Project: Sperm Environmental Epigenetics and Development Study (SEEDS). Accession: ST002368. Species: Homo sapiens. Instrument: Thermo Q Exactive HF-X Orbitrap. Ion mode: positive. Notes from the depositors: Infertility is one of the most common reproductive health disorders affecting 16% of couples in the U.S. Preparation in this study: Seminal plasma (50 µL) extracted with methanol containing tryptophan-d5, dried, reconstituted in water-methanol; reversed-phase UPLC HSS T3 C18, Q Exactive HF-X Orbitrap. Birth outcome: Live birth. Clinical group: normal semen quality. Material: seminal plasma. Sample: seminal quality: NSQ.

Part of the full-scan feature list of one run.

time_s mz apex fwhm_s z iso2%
561 404.1278 2.2e6 4 - -
561 255.1741 1.9e6 4 - -
561 163.0753 1.9e6 6 - -
562 288.2166 2.5e7 4 - -
562 307.1901 2.0e7 6 - -
562 452.3004 1.3e7 6 1 -
562 482.3111 1.0e7 6 1 -
562 464.3005 9.7e6 6 1 -
562 233.1696 8.0e6 4 - -
562 366.2272 7.4e6 6 - -
562 444.2378 3.8e6 6 - -
562 825.9341 2.5e6 4 - -
562 474.2825 1.8e6 4 - -
562 825.6839 1.6e6 4 - -
562 504.2930 1.3e6 6 - -
563 229.1408 2.9e6 4 - -
565 450.2847 1.8e7 6 1 -
565 247.1726 8.0e6 6 2 -
566 496.2691 5.0e6 6 - -
566 296.6829 4.0e6 5 - -
566 385.2193 1.1e6 15 - -
568 166.9848 2.1e7 34 - -
568 196.0028 1.9e7 38 - -
568 807.3897 1.7e7 6 1 -
568 811.6609 8.5e6 14 - -
568 649.5297 7.9e6 10 - -
568 811.4095 7.4e6 13 - -
568 134.9964 6.9e6 9 - -
568 649.3288 6.8e6 12 - -
568 649.7309 6.1e6 15 - -
568 438.2482 5.9e6 7 - -
568 649.1281 3.9e6 10 - -
568 673.1593 3.1e6 10 3 -
568 436.2326 2.5e6 6 - -
568 818.5735 1.7e6 8 - -
569 808.1912 1.8e7 6 - -
569 232.1618 9.1e6 5 - -
569 811.1587 4.6e6 14 - -
569 868.4420 3.5e6 8 3 -
569 673.3265 3.0e6 6 - -
569 673.6602 1.7e6 12 - -
571 465.3320 2.4e7 5 1 -
571 246.1648 9.1e6 5 2 -
571 480.2954 1.1e6 5 - -
572 261.1846 2.6e7 5 - -
572 231.1378 2.3e7 5 - -
572 273.1845 2.3e7 5 1 -
572 287.2002 2.2e7 5 - -
572 289.1794 2.0e7 5 - -
572 271.1689 2.0e7 5 - -
572 269.1896 1.9e7 5 - -
572 213.1272 1.9e7 5 - -
572 189.0909 1.8e7 5 - -
572 255.1740 1.5e7 5 - -
572 243.1741 1.5e7 5 - -
572 423.1461 1.4e7 5 1 41
572 263.2003 1.4e7 5 1 -
572 91.0542 1.3e7 5 - -
572 131.0856 1.2e7 5 - -
572 145.1012 1.1e7 5 - -
572 95.0855 1.0e7 5 - -
572 201.1273 1.0e7 5 - -
572 97.8004 9.5e6 5 - -
572 347.2213 9.3e6 5 - -
572 215.1065 8.9e6 8 - -
572 187.1116 8.8e6 8 - -
572 203.1065 8.7e6 8 - -
572 105.0699 8.6e6 5 - -
572 143.0855 8.5e6 4 - -
572 173.0960 8.5e6 5 - -
572 171.1167 8.4e6 8 - -
572 404.1277 8.2e6 5 - -
572 129.0699 8.1e6 5 - -
572 225.1636 8.0e6 5 - -
572 161.0960 7.8e6 5 - -
572 185.1324 7.7e6 5 - -
572 217.1222 7.7e6 5 - -
572 407.1824 7.7e6 5 - -
572 227.1792 7.6e6 4 - -
572 149.0961 7.5e6 5 - -
572 207.1014 7.4e6 5 - -
572 128.0620 7.4e6 8 - -
572 233.1170 7.2e6 5 - -
572 405.1361 7.1e6 5 - -
572 199.1116 7.0e6 4 - -
572 169.1011 6.9e6 8 - -
572 119.0856 6.6e6 5 - -
572 245.1897 6.6e6 4 - -
572 147.0804 6.4e6 4 - -
572 157.1012 6.3e6 4 - -
572 159.1168 6.3e6 5 - -
572 185.0960 6.3e6 8 - -
572 413.1905 6.2e6 5 1 -
572 307.1900 6.0e6 5 - -
572 117.0699 5.9e6 5 - -
572 97.8014 5.9e6 5 - -
572 205.1222 5.8e6 4 - -
572 145.0648 5.2e6 8 - -
572 155.0855 5.1e6 4 - -
572 159.0804 4.8e6 4 - -
